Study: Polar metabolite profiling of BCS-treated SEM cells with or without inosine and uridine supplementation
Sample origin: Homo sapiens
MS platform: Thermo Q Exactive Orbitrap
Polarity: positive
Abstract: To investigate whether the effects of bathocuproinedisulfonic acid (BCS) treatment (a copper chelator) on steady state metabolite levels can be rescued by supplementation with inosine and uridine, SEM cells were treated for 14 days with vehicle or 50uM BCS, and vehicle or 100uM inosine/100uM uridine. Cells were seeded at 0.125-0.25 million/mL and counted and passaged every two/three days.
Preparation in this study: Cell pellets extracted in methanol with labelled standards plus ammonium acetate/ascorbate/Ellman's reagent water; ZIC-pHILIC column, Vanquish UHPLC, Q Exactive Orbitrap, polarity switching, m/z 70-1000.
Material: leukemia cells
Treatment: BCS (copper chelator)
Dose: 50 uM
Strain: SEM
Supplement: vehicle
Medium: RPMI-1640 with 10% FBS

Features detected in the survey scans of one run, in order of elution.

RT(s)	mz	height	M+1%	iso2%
601	171.029	6.0e4	-	-
602	296.097	9.2e5	-	-
602	365.082	8.7e5	-	-
602	322.076	8.5e5	-	-
602	257.077	7.9e5	-	-
602	304.066	7.2e5	-	-
602	239.066	7.1e5	-	-
602	275.087	7.1e5	-	-
602	232.081	5.4e5	-	-
602	348.055	2.8e5	-	-
602	444.080	2.4e5	-	-
602	286.055	1.3e5	-	-
602	173.056	1.2e5	-	-
602	173.044	1.1e5	-	-
602	452.103	1.1e5	-	-
602	204.087	1.1e5	-	-
602	470.114	9.9e4	-	-
602	346.057	9.1e4	-	-
602	157.013	8.8e4	-	-
602	229.034	8.7e4	-	-
602	310.076	8.6e4	-	-
602	172.116	7.5e4	-	-
602	215.055	7.0e4	-	-
602	681.482	6.7e4	-	-
603	275.039	8.1e5	15	-
603	462.993	2.1e5	-	-
603	411.113	1.4e5	-	-
603	438.095	1.2e5	-	-
603	462.978	1.2e5	-	-
603	448.119	1.2e5	-	-
603	97.028	1.1e5	-	-
603	189.039	1.0e5	-	-
603	306.082	9.3e4	-	-
603	308.069	9.3e4	-	-
603	300.092	8.8e4	-	-
603	389.070	7.5e4	-	-
603	194.066	6.7e4	-	-
605	447.018	6.4e5	14	-
605	219.050	5.7e5	-	-
605	335.058	4.0e5	-	-
605	589.044	3.3e5	-	-
605	201.039	2.3e5	-	-
605	287.039	2.1e5	-	-
605	446.022	1.9e5	-	-
605	476.034	1.5e5	-	-
605	567.062	1.5e5	-	-
605	155.034	1.5e5	-	-
605	225.039	1.2e5	-	-
605	306.053	1.1e5	-	-
605	338.071	1.1e5	-	-
605	233.015	1.1e5	-	-
605	196.060	1.0e5	-	-
605	334.076	1.0e5	-	-
605	139.039	1.0e5	-	-
605	214.099	1.0e5	-	-
605	113.023	9.6e4	-	-
605	231.061	7.9e4	-	-
605	257.029	7.6e4	-	-
606	363.092	4.8e5	-	-
606	441.067	4.2e5	-	-
606	295.065	2.4e5	-	-
606	426.068	2.2e5	-	-
606	213.039	2.0e5	-	-
606	484.129	2.0e5	-	-
606	167.034	1.9e5	-	-
606	279.090	1.8e5	-	-
606	458.023	1.8e5	-	-
606	356.082	1.5e5	-	-
606	368.082	1.4e5	-	-
606	265.055	1.0e5	-	-
606	314.146	8.1e4	-	-
606	388.253	7.6e4	-	-
606	200.184	6.6e4	-	-
607	281.140	1.4e5	-	-
607	241.067	8.7e4	-	-
607	155.045	8.2e4	-	-
607	209.045	7.6e4	-	-
608	422.035	6.0e5	-	-
608	225.072	2.8e5	-	-
608	330.103	2.6e5	-	-
608	147.029	8.2e4	-	-
609	246.985	6.0e5	-	-
609	214.091	5.1e5	-	-
609	191.019	2.2e5	-	-
609	381.103	9.9e4	-	-
609	357.081	6.9e4	-	-
609	248.983	6.3e4	-	-
610	261.060	5.0e5	-	-
610	184.066	2.4e5	-	-
610	759.974	2.3e5	-	-
610	286.076	1.8e5	-	-
610	337.171	1.1e5	-	-
610	81.998	1.1e5	-	-
610	176.038	9.3e4	-	-
610	426.090	7.2e4	-	-
612	627.948	2.0e5	-	-
612	507.972	9.0e4	-	-
612	398.073	9.0e4	-	-
612	124.024	7.0e4	-	-
612	912.004	6.9e4	-	-
